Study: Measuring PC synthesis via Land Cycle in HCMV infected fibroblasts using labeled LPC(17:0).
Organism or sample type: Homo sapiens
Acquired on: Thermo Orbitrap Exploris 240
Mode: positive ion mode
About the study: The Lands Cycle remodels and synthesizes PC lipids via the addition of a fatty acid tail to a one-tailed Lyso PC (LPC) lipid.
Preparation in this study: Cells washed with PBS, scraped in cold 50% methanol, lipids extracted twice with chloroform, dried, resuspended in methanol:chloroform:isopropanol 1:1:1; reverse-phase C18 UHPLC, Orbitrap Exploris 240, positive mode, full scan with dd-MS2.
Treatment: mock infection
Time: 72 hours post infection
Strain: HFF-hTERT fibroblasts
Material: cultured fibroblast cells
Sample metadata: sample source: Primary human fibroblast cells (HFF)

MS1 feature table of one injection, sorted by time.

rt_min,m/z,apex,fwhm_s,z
8.85,521.3665,9.6e4,16,-
8.85,872.6100,9.1e4,5,-
8.85,427.3689,8.4e4,5,-
8.85,492.4261,6.6e4,7,-
8.85,286.3014,6.3e4,13,-
8.86,1295.1440,4.2e5,2,1
8.86,826.6681,2.5e5,23,-
8.86,810.6365,1.8e5,8,1
8.86,851.6708,1.8e5,15,-
8.86,801.6565,1.7e5,29,-
8.86,918.6934,1.3e5,17,-
8.86,339.3450,1.2e5,37,-
8.86,850.7481,1.0e5,11,-
8.86,766.5799,9.2e4,15,-
8.86,566.5699,8.1e4,25,-
8.86,832.6186,7.4e4,15,-
8.88,612.6075,6.9e5,4,1
8.88,696.6056,6.2e5,4,1
8.88,1318.2325,5.6e5,3,1
8.88,686.5840,5.5e5,4,1
8.88,692.6656,4.3e5,4,1
8.88,774.7486,3.8e5,4,-
8.88,864.6996,2.7e5,12,-
8.88,673.6292,2.6e5,4,-
8.88,692.6351,2.2e5,4,-
8.88,707.7015,2.2e5,4,1
8.88,856.6780,2.1e5,15,1
8.88,793.7549,2.0e5,4,-
8.88,738.5976,1.9e5,4,-
8.88,1297.2546,1.9e5,3,-
8.88,761.7285,1.7e5,5,1
8.88,789.7599,1.7e5,5,-
8.88,721.7177,1.5e5,4,-
8.88,748.7348,1.5e5,6,-
8.88,747.7331,1.5e5,5,-
8.88,714.6165,1.5e5,4,-
8.88,264.2685,1.4e5,4,-
8.88,695.6103,1.4e5,5,-
8.88,733.6980,1.3e5,3,-
8.88,712.5804,1.3e5,7,-
8.88,654.6390,8.3e4,9,-
8.88,683.3185,6.5e4,13,-
8.88,755.5882,6.0e4,4,-
8.89,766.6550,1.7e5,14,1
8.89,931.6831,6.6e4,14,-
8.91,341.3049,7.2e5,5,1
8.91,656.6183,5.7e5,4,1
8.91,1216.0643,4.4e5,4,1
8.91,1267.1485,4.4e5,4,1
8.91,313.2736,3.9e5,6,-
8.91,742.6718,3.3e5,3,1
8.91,1244.0596,1.7e5,3,-
8.91,597.5449,1.5e5,3,-
8.91,658.5779,1.3e5,3,-
8.91,663.5333,1.3e5,5,-
8.91,1009.8028,8.5e4,3,-
8.91,371.3154,5.9e4,5,-
8.92,635.5007,6.9e5,4,1
8.92,687.5138,2.1e5,4,1
8.92,636.6285,2.0e5,5,-
8.92,696.6493,1.8e5,4,-
8.92,679.4302,1.0e5,4,-
8.92,780.5511,8.0e4,6,-
8.93,852.6466,1.5e5,7,-
8.95,579.5820,1.8e5,3,1
8.95,919.6971,9.4e4,22,-
8.95,680.7020,8.8e4,4,-
8.95,607.4334,7.1e4,64,-
8.95,868.6028,5.6e4,7,-
8.96,606.6182,6.6e5,4,1
8.96,894.6936,4.6e5,27,-
8.96,784.6654,1.8e5,6,1
8.96,868.7585,1.0e5,5,-
8.96,563.5397,9.6e4,4,-
8.96,776.6527,8.9e4,16,1
8.96,581.5505,7.7e4,3,-
8.96,877.6862,6.9e4,25,-
8.96,660.5924,5.4e4,10,-
8.97,664.5871,4.1e5,4,1
8.97,669.5426,2.6e5,4,1
8.97,748.6806,1.7e5,5,1
8.97,603.5328,1.2e5,9,-
8.97,824.6966,8.4e4,15,-
8.97,402.2083,6.6e4,18,-
8.99,668.6550,2.7e5,4,1
8.99,646.6107,1.7e5,5,-
8.99,339.2893,1.2e5,7,-
8.99,804.6718,7.4e4,4,-
8.99,710.6651,6.1e4,5,-
8.99,683.3188,5.8e4,16,-
8.99,720.5534,5.7e4,34,-
9.00,656.6337,5.1e5,4,1
9.00,724.6809,4.9e5,4,1
9.00,605.5502,4.6e5,6,1
9.00,674.6439,4.3e5,5,1
9.00,696.6259,2.2e5,4,1
9.00,792.6706,1.9e5,17,1
9.00,691.5269,1.9e5,6,1
9.00,827.6715,1.7e5,20,-
9.00,775.7640,1.0e5,3,1
9.00,661.5163,9.5e4,4,-
9.00,876.7640,8.8e4,15,-
9.00,682.6342,7.2e4,3,-
9.00,653.5714,5.9e4,3,-
9.00,896.6336,5.8e4,22,-
9.01,818.7198,5.5e5,12,1
9.01,740.6758,5.2e5,7,1
9.01,895.6968,2.6e5,29,-
9.01,752.6756,1.5e5,7,1
9.01,733.7540,1.0e5,3,-
9.01,848.6960,6.5e4,9,-
9.03,632.6339,7.0e5,4,1
9.03,817.7153,6.0e5,10,-
9.03,509.4563,4.5e5,6,1
9.03,839.6978,1.4e5,12,1
9.03,668.5820,1.3e5,9,1
9.03,654.6157,9.6e4,4,-
9.03,642.6031,5.6e4,7,-
9.04,772.2730,4.7e5,4,1
9.04,672.6262,4.5e5,3,1
9.04,751.7646,1.9e5,4,1
9.04,777.7602,8.2e4,4,-
9.04,676.6401,6.7e4,3,-
9.04,882.6933,5.4e4,25,-
9.06,658.6108,7.7e5,4,1
9.06,737.7490,3.7e5,4,1
9.06,786.6361,2.7e5,7,1
9.06,862.7094,2.1e5,5,1
9.06,840.7271,1.6e5,5,1
9.06,623.5758,1.1e5,3,-
9.06,763.7451,9.7e4,3,-
9.06,662.6253,8.1e4,3,-
9.06,830.6004,6.0e4,5,-
9.06,726.6968,5.3e4,4,-
9.07,829.7150,4.7e5,15,1
9.07,808.6184,1.5e5,7,1
9.07,607.5659,1.2e5,5,-
9.07,851.6962,1.1e5,12,-
9.07,708.6286,9.9e4,10,-
9.07,647.5591,7.4e4,8,1
9.07,709.6319,7.3e4,8,-
9.08,802.6680,1.9e5,21,1
9.08,393.2911,6.1e4,22,-
9.10,644.6338,5.5e5,4,1
9.10,662.6444,5.0e5,4,1
9.10,763.7644,1.2e5,4,1
9.11,834.6341,1.3e5,7,1
9.11,671.5586,8.3e4,7,1
9.12,844.6781,6.4e5,19,1
9.12,812.6522,2.8e5,7,1
9.12,876.6829,1.1e5,27,-
9.12,666.6030,1.1e5,8,1
9.12,734.6439,5.5e4,3,-
9.12,750.6966,5.4e4,6,-
9.15,684.6277,6.0e5,7,1
9.15,649.5916,4.6e5,4,1
9.15,593.5502,2.3e5,5,1
9.15,633.5427,1.6e5,5,-
9.15,689.5839,1.5e5,3,1
9.15,712.6810,1.3e5,5,1
9.15,768.7222,1.0e5,3,-
9.15,628.5873,7.1e4,6,-
9.15,856.6154,5.9e4,7,-
9.17,631.6133,7.5e4,4,-
9.19,906.2579,6.5e5,4,1
9.21,853.6863,1.2e5,23,-
9.22,852.6442,3.7e5,6,1
9.22,874.6262,1.7e5,7,1
9.22,638.6445,1.2e5,5,1
9.23,830.6626,8.2e5,5,1
9.23,872.7000,1.9e5,18,-
9.23,902.6984,5.3e4,24,-
9.25,852.6831,2.1e5,24,-
9.26,286.3014,7.2e4,82,-
9.28,737.7488,8.1e5,4,1
9.28,614.6231,5.3e5,4,1
9.28,1322.2642,4.3e5,3,1
9.28,675.6454,2.3e5,4,-
9.28,856.6777,2.1e5,7,1
9.28,763.7447,2.1e5,4,1
9.28,694.6508,1.8e5,3,1
9.28,690.6557,1.5e5,4,-
9.28,735.7135,1.5e5,3,-
9.28,795.7708,1.5e5,4,1
9.28,697.6261,1.4e5,4,-
9.28,749.7486,1.3e5,4,1
9.28,1048.8141,1.1e5,4,-
9.28,1062.9021,1.1e5,3,1
9.28,723.7330,1.0e5,4,-
9.28,1030.8037,9.6e4,4,-
9.28,734.5966,9.3e4,4,-
9.28,757.6032,8.6e4,3,-
9.28,264.2685,8.1e4,3,-
9.28,829.6873,6.8e4,42,-
9.28,1056.8195,6.7e4,5,-
9.28,878.6601,6.1e4,5,-
9.29,688.5998,4.1e5,4,1
9.29,776.7641,3.1e5,4,-
9.29,694.6814,2.7e5,4,1
9.29,740.6133,2.4e5,4,1
